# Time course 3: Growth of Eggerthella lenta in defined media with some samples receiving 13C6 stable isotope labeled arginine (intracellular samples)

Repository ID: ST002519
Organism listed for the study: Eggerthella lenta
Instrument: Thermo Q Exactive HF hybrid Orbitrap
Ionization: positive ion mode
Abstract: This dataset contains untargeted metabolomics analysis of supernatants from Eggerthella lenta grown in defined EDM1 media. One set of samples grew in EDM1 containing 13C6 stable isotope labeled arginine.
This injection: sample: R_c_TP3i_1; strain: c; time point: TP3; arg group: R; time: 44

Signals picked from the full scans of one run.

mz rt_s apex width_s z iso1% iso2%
99.0138 348 4.1e4 12 - - -
158.0239 348 1.2e5 7 - - -
314.8500 348 9.2e4 87 - - -
100.9321 348 7.7e4 5 - - -
182.9943 348 5.2e4 4 - - -
233.1218 348 5.1e4 21 - - -
200.1641 348 4.3e4 36 - - -
321.0982 348 4.0e4 2 - - -
168.9198 348 3.7e4 14 - - -
366.7973 348 3.6e4 10 - - -
214.1505 349 2.2e5 4 - - -
105.9539 349 1.0e5 36 - - -
195.1232 349 8.8e4 12 - - -
490.2858 349 4.7e4 4 - - -
212.2118 349 3.9e4 19 - - -
152.0707 349 3.8e4 3 - - -
206.0668 349 3.7e4 20 - - -
98.0601 349 7.6e4 20 - - -
112.0757 349 3.8e4 7 - - -
214.0411 350 4.8e4 6 - - -
78.0422 350 4.5e4 8 - - -
164.1284 350 4.0e4 5 - - -
196.1800 351 1.9e5 19 - - -
60.0576 351 1.2e5 9 - - -
214.1190 351 1.2e5 17 - - -
214.0489 351 7.8e4 5 - - -
446.2599 351 7.0e4 4 - - -
294.1734 351 4.9e4 27 - - -
157.0974 351 3.9e4 21 - - -
188.1289 351 3.6e4 14 - - -
275.1427 351 3.2e5 8 1 20 -
125.1074 351 1.5e5 45 - - -
150.0584 351 1.0e5 7 - - -
402.2338 351 9.4e4 6 - - -
214.1267 351 8.0e4 13 - - -
100.9322 351 7.3e4 5 - - -
196.1188 351 6.9e4 17 - - -
217.0980 351 6.8e4 66 - - -
196.1865 351 5.6e4 5 - - -
92.0370 352 3.7e5 14 - - -
214.9720 352 1.5e5 10 - - -
213.2127 352 1.4e5 9 - - -
324.1841 352 4.2e4 28 - - -
213.8682 352 3.8e4 9 - - -
214.0540 353 8.9e4 14 - - -
358.2074 354 1.2e5 7 - - -
235.1188 354 6.5e4 3 - - -
74.1080 354 7.6e4 20 - - -
196.1519 354 5.9e4 12 - - -
186.1129 354 4.9e4 3 - - -
214.0672 355 2.5e5 4 - - -
214.1155 355 1.3e5 8 - - -
214.0594 355 1.0e5 20 - - -
292.1757 355 4.4e4 3 - - -
215.1504 355 4.0e4 22 - - -
314.1810 355 1.7e5 6 - - -
233.1219 356 5.2e4 19 - - -
77.0389 357 5.7e5 4 - - -
214.0314 357 3.2e5 13 - - -
258.1270 357 6.9e4 28 - - -
74.0984 357 3.1e5 5 - - -
172.1194 358 7.6e4 3 - - -
239.1494 358 4.2e4 11 - - -
154.1088 358 3.7e4 3 - - -
196.1556 359 1.0e5 38 - - -
100.9323 359 7.6e4 12 - - -
241.2280 359 4.6e4 42 - - -
206.0667 359 3.7e4 15 - - -
60.0558 359 2.8e5 35 - - -
60.0576 359 1.1e5 5 - - -
150.0584 359 1.0e5 15 - - -
214.1226 359 7.2e4 14 - - -
197.1686 359 6.9e4 12 - - -
77.0389 360 5.4e5 3 - - -
106.0864 360 8.4e4 6 - - -
73.0761 360 3.7e5 67 - - -
214.9771 360 5.8e4 4 - - -
74.0858 360 3.8e4 8 - - -
115.0948 360 3.7e4 13 - - -
106.0495 360 3.6e4 3 - - -
74.0989 361 1.7e5 11 - - -
371.3159 361 4.5e4 15 - - -
209.0922 362 4.4e4 39 - - -
77.0389 362 6.0e5 7 - - -
231.1029 362 5.4e4 9 - - -
213.9749 362 4.5e4 19 - - -
152.0475 363 8.3e4 55 - - -
196.1207 363 7.0e4 15 - - -
224.0125 363 4.5e4 10 - - -
215.1035 364 1.2e5 20 - - -
158.0350 364 4.2e4 8 - - -
354.7695 364 4.0e4 13 - - -
214.1473 364 3.1e5 16 - - -
214.1088 364 2.9e5 13 - - -
462.1468 364 3.6e4 45 - - -
224.1283 365 3.3e5 4 - - -
90.0914 365 1.3e5 7 - - -
214.1294 365 5.6e4 9 - - -
214.0446 365 4.0e4 12 - - -
214.0704 365 2.6e5 9 - - -
